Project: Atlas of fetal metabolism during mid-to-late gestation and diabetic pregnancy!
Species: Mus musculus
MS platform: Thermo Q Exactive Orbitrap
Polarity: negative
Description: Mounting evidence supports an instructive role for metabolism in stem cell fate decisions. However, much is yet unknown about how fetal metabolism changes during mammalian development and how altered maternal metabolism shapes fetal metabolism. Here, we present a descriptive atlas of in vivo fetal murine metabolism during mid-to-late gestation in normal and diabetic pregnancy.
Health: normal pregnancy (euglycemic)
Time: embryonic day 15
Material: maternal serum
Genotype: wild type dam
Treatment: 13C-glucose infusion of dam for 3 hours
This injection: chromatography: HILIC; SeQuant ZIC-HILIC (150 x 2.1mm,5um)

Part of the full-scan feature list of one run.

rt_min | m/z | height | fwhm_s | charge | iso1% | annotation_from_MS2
10.07 | 605.154 | 7.8e5 | 38 | 1 | 24 | C20H30N4NaO16-
10.17 | 389.049 | 2.0e7 | 16 | 1 | 12 |
10.17 | 88.986 | 1.2e6 | 19 | 1 | 2 |
10.33 | 194.926 | 5.7e7 | 19 | 1 | 0 |
10.33 | 96.958 | 4.3e7 | 19 | 1 | 0 |
10.33 | 195.925 | 8.7e5 | 16 | - | - |
10.38 | 216.908 | 2.2e6 | 35 | - | - |
10.38 | 96.968 | 1.8e6 | 58 | - | - |
10.38 | 314.876 | 1.3e6 | 22 | - | - |
10.49 | 173.008 | 7.0e6 | 16 | - | - |
10.49 | 174.011 | 2.2e6 | 16 | - | - |
10.49 | 129.018 | 2.2e6 | 16 | - | - |
10.49 | 175.014 | 1.5e6 | 16 | - | - |
10.49 | 130.021 | 7.4e5 | 16 | - | - |
10.49 | 176.018 | 5.4e5 | 16 | - | - |
10.64 | 191.018 | 9.1e7 | 19 | - | - |
10.64 | 192.022 | 2.9e7 | 19 | - | - |
10.64 | 193.025 | 1.9e7 | 19 | - | - |
10.64 | 194.028 | 7.2e6 | 19 | - | - |
10.64 | 111.007 | 2.7e6 | 22 | 1 | 13 |
10.64 | 288.986 | 2.4e6 | 19 | 1 | 33 |
10.64 | 195.032 | 2.1e6 | 19 | 1 | 23 |
10.64 | 112.010 | 8.2e5 | 13 | - | - |
10.64 | 310.968 | 6.8e5 | 22 | 1 | 29 |
10.70 | 191.047 | 8.7e5 | 22 | 1 | 8 |
10.70 | 190.947 | 5.9e5 | 19 | - | - |
10.70 | 191.009 | 5.5e5 | 16 | - | - |
11.07 | 89.023 | 7.0e5 | 238 | - | - |
11.18 | 313.064 | 5.5e5 | 27 | 1 | 10 |
11.82 | 145.097 | 1.1e7 | 10 | 1 | 14 |
11.93 | 145.097 | 2.3e7 | 14 | 1 | 6 |
11.93 | 313.185 | 1.1e6 | 24 | 1 | 12 |
11.93 | 96.968 | 1.0e6 | 124 | - | - |
11.93 | 185.089 | 8.4e5 | 27 | 1 | 6 |
11.93 | 265.056 | 7.5e5 | 31 | 1 | 6 |
12.42 | 173.103 | 1.2e7 | 26 | 1 | 9 |
12.42 | 94.979 | 1.5e6 | 94 | - | - |
12.42 | 131.081 | 9.5e5 | 23 | 1 | 5 |
12.42 | 347.215 | 8.5e5 | 23 | 1 | 17 | C12H27N8O4-
12.42 | 521.325 | 6.2e5 | 16 | 1 | 26 |
12.47 | 195.085 | 9.8e5 | 36 | 1 | 9 |
12.47 | 369.196 | 8.1e5 | 23 | 1 | 17 | C12H26N8NaO4-
12.85 | 187.119 | 1.4e6 | 23 | 1 | 7 |
12.85 | 112.936 | 1.4e6 | 20 | - | - |
13.64 | 238.891 | 7.5e5 | 28 | - | - |
13.87 | 318.857 | 5.5e5 | 21 | - | - |
14.92 | 172.957 | 7.3e5 | 167 | - | - |
15.09 | 166.053 | 1.0e6 | 94 | - | - |
15.86 | 100.984 | 2.2e6 | 32 | - | - |
16.25 | 188.870 | 5.5e5 | 13 | - | - |
16.30 | 80.010 | 1.1e6 | 39 | - | - |
16.30 | 122.982 | 6.6e5 | 13 | - | - |
16.30 | 188.968 | 6.0e5 | 22 | - | - |
16.36 | 188.938 | 8.9e7 | 26 | 1 | 2 |
16.36 | 122.966 | 8.2e7 | 32 | 1 | 1 |
16.36 | 228.931 | 7.9e7 | 23 | 1 | 2 |
16.36 | 294.902 | 4.5e7 | 23 | 1 | 3 |
16.36 | 334.895 | 3.5e7 | 23 | 1 | 3 |
16.36 | 400.866 | 3.4e7 | 23 | 1 | 5 |
16.36 | 206.949 | 2.3e7 | 26 | 1 | 2 |
16.36 | 162.959 | 2.2e7 | 26 | 1 | 1 |
16.36 | 184.966 | 2.0e7 | 32 | 1 | 2 |
16.36 | 140.976 | 1.9e7 | 32 | 1 | 1 |
16.36 | 312.913 | 1.2e7 | 23 | 1 | 4 |
16.36 | 347.884 | 1.1e7 | 16 | 1 | 4 |
16.36 | 440.859 | 9.9e6 | 23 | 1 | 5 |
16.36 | 367.880 | 8.2e6 | 20 | 1 | 5 |
16.36 | 506.830 | 6.7e6 | 20 | 1 | 5 |
16.36 | 171.959 | 5.7e6 | 26 | 1 | 2 |
16.36 | 612.794 | 5.3e6 | 20 | 1 | 7 |
16.36 | 546.822 | 2.5e6 | 20 | 1 | 7 |
16.36 | 484.848 | 2.3e6 | 23 | 1 | 7 |
16.36 | 824.722 | 2.2e6 | 20 | 1 | 10 |
16.36 | 268.923 | 2.2e6 | 23 | - | - |
16.36 | 145.982 | 2.2e6 | 29 | - | - |
16.36 | 96.987 | 1.4e6 | 32 | - | - |
16.36 | 718.758 | 1.3e6 | 29 | 1 | 9 |
16.36 | 356.903 | 1.2e6 | 23 | - | - |
16.36 | 100.000 | 1.1e6 | 29 | - | - |
16.36 | 930.686 | 1.1e6 | 20 | - | - |
16.36 | 246.941 | 1.1e6 | 23 | - | - |
16.36 | 314.899 | 1.0e6 | 20 | - | - |
16.36 | 559.812 | 9.8e5 | 20 | 1 | 8 |
16.36 | 348.386 | 9.3e5 | 16 | 2 | 46 |
16.36 | 579.808 | 8.2e5 | 29 | 1 | 10 |
16.36 | 665.776 | 6.7e5 | 33 | - | - |
16.36 | 100.973 | 6.6e5 | 26 | - | - |
16.36 | 368.382 | 6.6e5 | 20 | 2 | 57 |
16.36 | 165.972 | 5.8e5 | 26 | - | - |
16.36 | 187.954 | 5.6e5 | 26 | 1 | 21 |
16.36 | 101.011 | 5.5e5 | 29 | - | - |
16.36 | 253.926 | 5.4e5 | 26 | - | - |
16.41 | 100.984 | 4.9e7 | 26 | 1 | 1 |
16.41 | 166.956 | 3.0e7 | 32 | 1 | 2 |
16.41 | 144.974 | 9.1e6 | 39 | 1 | 2 |
16.41 | 272.921 | 8.0e6 | 26 | 1 | 4 |
16.41 | 277.924 | 2.6e6 | 23 | 1 | 5 |
16.41 | 378.884 | 2.3e6 | 23 | 1 | 7 |
16.41 | 237.931 | 1.2e6 | 23 | - | - |
16.41 | 188.965 | 8.2e5 | 13 | - | - |
